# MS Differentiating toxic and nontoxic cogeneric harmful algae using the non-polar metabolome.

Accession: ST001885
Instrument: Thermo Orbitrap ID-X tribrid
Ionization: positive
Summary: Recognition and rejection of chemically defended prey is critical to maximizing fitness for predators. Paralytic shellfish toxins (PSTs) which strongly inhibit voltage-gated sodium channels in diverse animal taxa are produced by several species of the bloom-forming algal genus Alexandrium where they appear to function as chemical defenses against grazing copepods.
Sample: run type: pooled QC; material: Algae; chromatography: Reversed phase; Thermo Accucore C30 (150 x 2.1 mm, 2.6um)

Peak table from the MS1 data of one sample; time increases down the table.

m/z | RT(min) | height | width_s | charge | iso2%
906.776 | 7.24 | 1.0e6 | 6 | - | -
744.653 | 7.24 | 9.4e5 | 3 | - | -
721.578 | 7.24 | 8.7e5 | 4 | - | -
1860.416 | 7.24 | 5.4e5 | 3 | - | -
772.685 | 7.24 | 5.4e5 | 3 | - | -
850.692 | 7.25 | 3.2e6 | 4 | 1 | -
1733.365 | 7.25 | 1.8e6 | 3 | - | -
900.708 | 7.25 | 1.5e6 | 6 | 1 | -
1707.350 | 7.25 | 9.1e5 | 3 | 1 | -
909.637 | 7.25 | 5.4e5 | 3 | - | -
916.739 | 7.26 | 4.1e6 | 4 | - | -
867.647 | 7.26 | 3.9e6 | 4 | 1 | 21
1734.369 | 7.26 | 3.5e6 | 3 | 1 | 38
1759.381 | 7.26 | 2.3e6 | 3 | 1 | 94
1738.321 | 7.26 | 1.2e6 | 2 | 1 | 54
908.734 | 7.26 | 8.1e5 | 3 | 1 | -
1764.336 | 7.26 | 7.5e5 | 4 | 1 | 86
841.689 | 7.26 | 6.8e5 | 4 | 1 | -
1654.423 | 7.26 | 6.6e5 | 6 | - | -
878.715 | 7.26 | 6.3e5 | 4 | - | -
938.781 | 7.27 | 4.6e6 | 9 | 1 | 23
836.734 | 7.27 | 4.5e6 | 4 | 1 | -
907.815 | 7.27 | 1.3e6 | 4 | - | -
946.843 | 7.27 | 9.4e5 | 3 | 1 | -
890.781 | 7.27 | 7.0e5 | 7 | - | -
868.760 | 7.27 | 5.4e5 | 5 | - | -
886.750 | 7.28 | 4.0e6 | 6 | 1 | -
862.750 | 7.28 | 3.5e6 | 5 | 1 | -
856.739 | 7.28 | 2.4e6 | 3 | 1 | 18
932.828 | 7.28 | 1.5e6 | 4 | 1 | -
906.812 | 7.28 | 1.4e6 | 4 | - | -
1648.426 | 7.28 | 1.2e6 | 5 | 1 | -
774.661 | 7.28 | 9.6e5 | 7 | 1 | -
1376.952 | 7.28 | 9.0e5 | 3 | 1 | -
832.739 | 7.28 | 8.8e5 | 3 | - | -
920.828 | 7.28 | 7.5e5 | 4 | 1 | 28
1861.427 | 7.28 | 6.9e5 | 3 | 1 | 68
943.736 | 7.28 | 6.8e5 | 8 | 1 | 33
930.812 | 7.28 | 6.7e5 | 10 | 1 | -
996.801 | 7.28 | 6.0e5 | 4 | 1 | -
852.699 | 7.28 | 5.4e5 | 5 | - | -
762.661 | 7.29 | 3.5e6 | 3 | 1 | 16
870.755 | 7.29 | 1.3e6 | 4 | 1 | -
1096.852 | 7.29 | 1.3e6 | 4 | 1 | -
968.770 | 7.29 | 1.1e6 | 3 | 1 | -
791.616 | 7.29 | 1.1e6 | 3 | 1 | -
956.828 | 7.29 | 7.9e5 | 6 | - | -
893.732 | 7.29 | 7.9e5 | 3 | - | -
1010.817 | 7.30 | 4.0e6 | 4 | 1 | 29
1024.833 | 7.30 | 2.7e6 | 4 | 1 | 28
945.694 | 7.30 | 2.4e6 | 4 | 1 | 21
1018.786 | 7.30 | 2.1e6 | 3 | 1 | 23
698.630 | 7.30 | 5.5e5 | 4 | - | -
824.713 | 7.31 | 4.4e6 | 3 | 1 | 18
1074.848 | 7.31 | 4.2e6 | 3 | 1 | 28
995.710 | 7.31 | 4.0e6 | 3 | 1 | 23
838.729 | 7.31 | 2.6e6 | 4 | 1 | -
937.769 | 7.31 | 1.5e6 | 6 | - | -
754.635 | 7.31 | 1.3e6 | 4 | 1 | -
1124.864 | 7.31 | 1.2e6 | 3 | 1 | 37
882.755 | 7.31 | 9.5e5 | 4 | 1 | -
737.608 | 7.31 | 8.4e5 | 4 | - | -
902.723 | 7.31 | 8.3e5 | 4 | - | -
1068.801 | 7.31 | 8.3e5 | 3 | 1 | -
738.612 | 7.31 | 7.9e5 | 3 | - | -
1964.479 | 7.31 | 6.9e5 | 3 | - | -
891.784 | 7.31 | 5.8e5 | 6 | - | -
1020.859 | 7.31 | 5.4e5 | 3 | 1 | -
1111.852 | 7.32 | 2.0e6 | 3 | 1 | -
1045.726 | 7.32 | 1.8e6 | 3 | 1 | 34
1110.849 | 7.32 | 1.6e6 | 4 | - | -
1006.843 | 7.32 | 9.7e5 | 3 | 1 | -
962.781 | 7.32 | 8.5e5 | 6 | 1 | -
1402.968 | 7.33 | 2.0e6 | 4 | 1 | 61
952.739 | 7.33 | 8.9e5 | 3 | 1 | -
1012.796 | 7.33 | 6.1e5 | 3 | 1 | -
1317.380 | 7.33 | 6.1e5 | 4 | 1 | -
458.420 | 7.33 | 5.4e5 | 20 | - | -
838.750 | 7.34 | 1.4e6 | 4 | 1 | -
893.743 | 7.34 | 7.9e5 | 4 | - | -
843.705 | 7.34 | 7.4e5 | 4 | 1 | -
1889.449 | 7.34 | 5.9e5 | 2 | - | -
1087.852 | 7.34 | 5.4e5 | 3 | - | -
1303.364 | 7.35 | 2.8e6 | 4 | 1 | 88
869.663 | 7.35 | 2.6e6 | 6 | 1 | 18
1811.412 | 7.35 | 1.4e6 | 3 | 1 | -
1327.063 | 7.35 | 1.1e6 | 4 | 1 | 39
1761.396 | 7.35 | 8.2e5 | 4 | 1 | -
1304.385 | 7.35 | 7.8e5 | 3 | 1 | 69
1319.380 | 7.35 | 6.7e5 | 4 | 1 | 63
871.823 | 7.35 | 5.7e5 | 4 | 1 | -
1736.385 | 7.35 | 5.5e5 | 3 | - | -
948.801 | 7.35 | 3.9e6 | 4 | 1 | 25
912.766 | 7.35 | 2.1e6 | 10 | - | -
1785.397 | 7.35 | 9.6e5 | 3 | 1 | 98
1767.356 | 7.35 | 8.3e5 | 3 | - | -
1722.446 | 7.35 | 8.3e5 | 7 | - | -
970.786 | 7.35 | 8.0e5 | 5 | - | -
1816.368 | 7.35 | 7.4e5 | 3 | 1 | -
784.718 | 7.35 | 6.8e5 | 3 | - | -
478.389 | 7.36 | 4.2e6 | 58 | - | -
942.755 | 7.36 | 4.0e6 | 3 | - | -
876.708 | 7.36 | 2.2e6 | 4 | 1 | -
492.405 | 7.36 | 1.8e6 | 33 | - | -
800.677 | 7.36 | 1.1e6 | 6 | 1 | -
750.661 | 7.36 | 8.7e5 | 3 | - | -
1421.153 | 7.36 | 8.2e5 | 4 | 1 | 73
1724.446 | 7.37 | 1.5e6 | 6 | 1 | 69
882.776 | 7.38 | 2.7e6 | 4 | 1 | 18
1447.169 | 7.38 | 2.4e6 | 5 | 1 | 60
793.632 | 7.38 | 2.4e6 | 3 | 1 | -
1473.185 | 7.38 | 1.4e6 | 4 | 1 | 60
913.747 | 7.38 | 1.1e6 | 3 | - | -
887.732 | 7.38 | 5.8e5 | 5 | - | -
858.755 | 7.39 | 4.3e6 | 4 | 1 | 19
872.771 | 7.39 | 3.1e6 | 4 | 1 | 19
816.708 | 7.39 | 1.5e6 | 3 | 1 | -
971.710 | 7.39 | 9.3e5 | 3 | 1 | -
845.663 | 7.40 | 2.8e6 | 3 | 1 | -
978.755 | 7.40 | 2.1e6 | 3 | 1 | 23
1723.446 | 7.40 | 1.3e6 | 6 | - | -
1036.833 | 7.40 | 1.2e6 | 8 | - | -
1405.121 | 7.40 | 8.4e5 | 4 | 1 | 54
1050.849 | 7.40 | 8.3e5 | 7 | 1 | -
1644.124 | 7.40 | 5.6e5 | 2 | 1 | -
868.739 | 7.41 | 2.0e6 | 4 | 1 | -
888.766 | 7.41 | 1.2e6 | 8 | - | -
1661.366 | 7.41 | 6.1e5 | 2 | 1 | 59
868.720 | 7.41 | 5.8e5 | 7 | - | -
918.755 | 7.42 | 4.2e6 | 3 | 1 | 28
1713.396 | 7.42 | 1.2e6 | 4 | 1 | 85
946.786 | 7.42 | 1.0e6 | 6 | 1 | -
1505.015 | 7.42 | 9.9e5 | 4 | 1 | 77
1737.397 | 7.42 | 9.8e5 | 6 | 1 | 78
1663.480 | 7.42 | 5.9e5 | 2 | - | -
1763.412 | 7.43 | 2.8e6 | 4 | 1 | 83
956.792 | 7.43 | 1.1e6 | 7 | 1 | -
1768.368 | 7.43 | 8.9e5 | 4 | 1 | 102
1813.427 | 7.44 | 4.1e6 | 3 | 1 | 82
968.771 | 7.44 | 3.7e6 | 4 | - | -
712.645 | 7.44 | 2.5e6 | 4 | 1 | -
1787.412 | 7.44 | 2.3e6 | 4 | 1 | -
777.680 | 7.44 | 1.4e6 | 4 | - | -
776.677 | 7.44 | 1.3e6 | 6 | - | -
1762.400 | 7.44 | 1.2e6 | 4 | - | -
1818.382 | 7.44 | 1.1e6 | 3 | 1 | 80
1431.138 | 7.44 | 9.0e5 | 4 | 1 | -
1795.384 | 7.44 | 8.6e5 | 4 | - | -
932.770 | 7.44 | 6.6e5 | 5 | 1 | -
1216.386 | 7.44 | 6.5e5 | 2 | 1 | 83
852.708 | 7.45 | 3.3e6 | 4 | 1 | -
1377.383 | 7.45 | 3.2e6 | 3 | 1 | 73
1863.444 | 7.45 | 1.9e6 | 4 | 1 | 104
1837.428 | 7.45 | 1.8e6 | 3 | 1 | -
996.802 | 7.45 | 1.4e6 | 4 | 1 | -
1811.413 | 7.45 | 1.1e6 | 4 | 1 | -
930.746 | 7.45 | 7.8e5 | 5 | - | -
1378.404 | 7.45 | 7.8e5 | 4 | 1 | 101
1421.451 | 7.45 | 7.6e5 | 4 | 1 | -
1793.372 | 7.45 | 7.5e5 | 4 | - | -
1395.396 | 7.45 | 7.5e5 | 3 | - | -
889.769 | 7.45 | 6.6e5 | 11 | - | -
1488.204 | 7.45 | 6.4e5 | 2 | - | -
1761.399 | 7.45 | 6.3e5 | 4 | - | -
961.668 | 7.45 | 6.1e5 | 5 | - | -
1391.399 | 7.45 | 5.9e5 | 4 | 1 | -
1842.384 | 7.45 | 5.4e5 | 3 | 1 | -
958.786 | 7.46 | 4.7e6 | 3 | 1 | -
972.801 | 7.46 | 3.0e6 | 4 | 1 | -
826.692 | 7.46 | 2.9e6 | 5 | 1 | 21
1789.422 | 7.46 | 2.7e6 | 4 | 1 | -
173.449 | 7.46 | 1.3e6 | 4 | - | -
921.694 | 7.46 | 1.1e6 | 3 | - | -
1796.464 | 7.46 | 9.7e5 | 4 | 1 | -
782.724 | 7.46 | 8.9e5 | 3 | - | -
896.770 | 7.46 | 8.3e5 | 7 | 1 | -
982.786 | 7.46 | 8.2e5 | 3 | 1 | -
1869.403 | 7.46 | 6.3e5 | 4 | 1 | -
1052.855 | 7.46 | 5.8e5 | 7 | - | -
902.723 | 7.47 | 4.5e6 | 4 | 1 | 23
969.773 | 7.47 | 3.1e6 | 5 | 1 | -
866.781 | 7.47 | 1.5e6 | 4 | 1 | -
1037.836 | 7.47 | 1.2e6 | 8 | - | -
1430.047 | 7.47 | 6.5e5 | 4 | - | -
1018.786 | 7.47 | 2.7e6 | 4 | 1 | -
929.743 | 7.47 | 2.6e6 | 4 | - | -
1544.093 | 7.47 | 2.2e6 | 4 | 1 | 62
892.796 | 7.47 | 1.9e6 | 5 | 1 | -
893.663 | 7.47 | 1.0e6 | 6 | 1 | -
1106.838 | 7.48 | 5.7e5 | 7 | 1 | -
884.771 | 7.49 | 4.7e6 | 3 | 1 | 17
898.786 | 7.49 | 2.9e6 | 3 | 1 | 19
815.547 | 7.49 | 1.0e6 | 3 | 1 | -
843.727 | 7.49 | 9.7e5 | 3 | - | -
842.724 | 7.49 | 9.6e5 | 3 | - | -
810.697 | 7.49 | 7.6e5 | 2 | 1 | -
1518.078 | 7.49 | 6.3e5 | 7 | - | -
738.661 | 7.50 | 3.8e6 | 4 | 1 | 11
1068.802 | 7.50 | 3.6e6 | 4 | 1 | 29
764.677 | 7.50 | 2.8e6 | 3 | 1 | -
